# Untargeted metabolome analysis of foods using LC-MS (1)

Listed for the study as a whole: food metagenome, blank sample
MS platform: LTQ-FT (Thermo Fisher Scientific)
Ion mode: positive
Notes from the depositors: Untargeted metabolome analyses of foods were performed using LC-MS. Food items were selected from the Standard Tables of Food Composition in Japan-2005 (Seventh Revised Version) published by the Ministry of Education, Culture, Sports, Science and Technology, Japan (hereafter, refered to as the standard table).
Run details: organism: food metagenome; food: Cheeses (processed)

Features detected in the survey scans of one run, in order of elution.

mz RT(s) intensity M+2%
622.285 801 3.5e6 3
577.825 804 2.9e6 -
322.187 806 1.7e6 -
632.270 812 2.0e6 4
345.213 849 2.3e6 1
512.635 1129 3.3e6 -
384.728 1129 3.1e6 -
384.979 1129 2.4e6 -
576.644 1129 1.7e6 -
432.735 1129 1.7e6 -
768.448 1130 1.8e6 -
385.551 1347 3.6e6 -
577.824 1347 1.6e6 -
461.194 1374 1.6e6 -
322.187 1396 2.5e6 1
428.232 1428 2.4e6 -
570.640 1428 2.3e6 -
428.483 1428 2.0e6 -
345.212 1452 9.6e6 1
689.418 1454 2.2e6 4
460.763 1488 2.4e6 -
307.511 1490 1.6e6 -
632.269 1550 2.3e6 3
458.758 1552 2.5e6 -
442.265 1688 2.3e6 1
664.380 1715 2.9e6 -
996.069 1715 1.5e6 -
498.788 1717 4.7e6 -
498.537 1717 4.6e6 -
486.255 1746 3.8e6 1
400.212 1749 2.2e6 -
474.255 1770 1.5e7 1
470.027 1772 9.9e6 -
470.277 1772 9.9e6 -
470.780 1772 1.6e6 -
626.366 1774 1.3e7 -
939.048 1774 4.9e6 -
376.223 1774 2.6e6 -
376.424 1774 2.5e6 -
602.351 1781 2.7e6 3
382.186 1782 2.0e6 -
261.144 1791 3.7e6 1
375.187 1808 3.0e6 1
734.317 1809 4.3e6 5
382.186 1818 2.1e6 -
448.240 1825 1.5e6 2
570.230 1844 2.5e6 -
647.334 1845 5.5e6 3
401.708 1850 1.6e6 -
541.982 1855 2.7e6 -
406.738 1855 2.2e6 -
321.191 1868 7.5e6 -
641.376 1868 2.7e6 5
515.329 1878 1.7e6 3
543.277 1883 1.7e6 2
390.186 1888 4.4e6 1
603.298 1888 2.1e6 3
784.322 1888 1.6e6 5
592.805 1902 5.1e6 -
489.254 1905 6.7e6 1
390.186 1932 1.1e7 1
513.531 1935 1.8e6 -
513.782 1935 1.8e6 -
571.308 1937 3.3e6 3
684.373 1937 2.2e6 -
581.826 1940 2.8e6 -
388.220 1940 1.6e6 -
322.690 1942 5.9e6 -
644.371 1942 5.6e6 4
758.414 1945 2.9e6 6
756.404 1945 1.7e6 -
379.711 1946 3.2e6 -
378.705 1949 6.4e6 -
546.276 1949 2.8e6 2
587.830 1954 2.5e6 -
587.580 1956 1.7e6 -
581.826 1969 1.3e7 -
388.220 1969 8.1e6 -
571.307 1972 1.5e7 2
531.249 1977 4.4e6 -
1061.492 1977 2.9e6 13
499.284 1980 2.3e6 -
593.863 1980 1.6e6 -
231.170 1987 4.8e6 -
461.333 1987 1.9e6 3
756.401 1995 2.3e7 5
378.705 1997 3.5e7 -
593.863 2004 4.2e6 -
396.244 2004 3.4e6 -
474.255 2015 2.1e6 1
606.261 2023 2.8e6 3
584.376 2037 2.1e6 3
474.255 2043 5.9e6 1
556.764 2048 1.9e6 -
648.322 2051 1.6e6 -
333.187 2053 3.3e6 -
550.334 2054 3.9e6 3
275.671 2054 3.5e6 -
577.072 2059 6.2e6 -
576.822 2059 4.3e6 -
768.760 2059 1.7e6 -
577.574 2059 1.7e6 -
499.276 2065 2.2e7 -
333.187 2065 2.1e7 -
627.371 2065 4.7e6 5
998.049 2065 2.2e6 -
997.546 2066 1.1e7 12
395.212 2066 2.8e6 -
574.825 2066 2.7e6 -
648.323 2073 2.2e6 -
395.714 2073 1.6e6 -
816.885 2076 2.4e6 -
788.412 2080 1.5e8 6
788.384 2082 3.4e6 8
1182.121 2082 1.9e6 -
394.710 2084 8.1e7 -
602.315 2091 3.2e6 3
616.102 2100 3.3e6 -
615.851 2100 2.3e6 -
845.352 2103 2.8e6 6
360.718 2110 1.5e6 -
436.253 2124 3.7e6 -
513.282 2127 2.2e6 2
257.145 2127 1.6e6 -
431.755 2135 3.8e6 -
862.503 2136 2.4e6 10
295.165 2138 1.8e6 -
360.212 2139 1.6e7 1
719.418 2139 4.0e6 4
698.408 2140 3.9e6 5
435.271 2143 4.9e6 2
218.139 2143 1.7e6 -
563.797 2152 3.8e7 -
376.201 2152 2.0e7 -
1126.589 2152 8.3e6 14
1127.092 2152 5.3e6 -
520.277 2154 2.3e6 -
263.139 2163 1.8e6 -
528.808 2175 3.2e6 -
574.765 2179 5.2e6 -
1148.526 2181 2.8e6 14
265.154 2182 8.9e6 -
568.124 2189 6.6e6 -
568.324 2189 5.9e6 -
709.903 2189 5.1e6 -
710.154 2189 4.2e6 -
568.525 2189 3.7e6 -
567.924 2189 3.5e6 -
709.653 2189 2.6e6 -
510.794 2189 2.3e6 -
710.405 2189 2.0e6 -
510.544 2190 1.9e6 -
553.718 2194 3.7e6 -
691.895 2194 3.5e6 -
691.645 2194 2.1e6 -
553.518 2194 2.0e6 -
553.918 2195 2.5e6 -
742.396 2198 1.4e8 8
591.315 2202 2.7e6 4
997.524 2202 1.8e6 14
785.388 2204 3.2e6 6
544.281 2204 1.8e6 -
489.749 2206 1.9e6 -
867.435 2209 1.3e7 9
434.221 2211 4.3e7 -
970.570 2212 4.0e6 10
485.787 2214 9.5e6 -
701.382 2218 1.2e7 4
812.452 2220 3.8e6 6
491.241 2227 2.4e6 -
416.892 2228 3.4e6 -
624.836 2228 2.9e6 -
736.358 2228 2.2e6 -
933.398 2230 2.9e6 10
469.256 2230 1.9e6 -
856.439 2231 5.9e7 8
469.256 2234 2.8e6 2
560.270 2243 9.4e7 4
1119.540 2244 4.1e6 18
681.431 2245 2.0e6 4
341.219 2247 2.0e6 -
487.930 2248 4.8e6 -
731.391 2248 3.7e6 -
621.311 2254 5.9e6 -
414.543 2254 3.3e6 -
456.281 2260 4.5e6 2
510.777 2261 2.0e6 -
759.371 2261 1.7e6 6
998.496 2266 5.8e6 9
629.329 2270 1.8e6 -
245.186 2271 1.5e6 -
564.778 2275 1.9e6 -
1099.613 2277 3.8e6 14
550.308 2278 1.9e7 -
245.186 2280 4.1e6 -
245.186 2283 3.3e6 -
503.270 2284 4.8e7 1
1005.537 2284 4.3e6 13
830.423 2286 1.2e7 -
391.699 2289 2.3e6 -
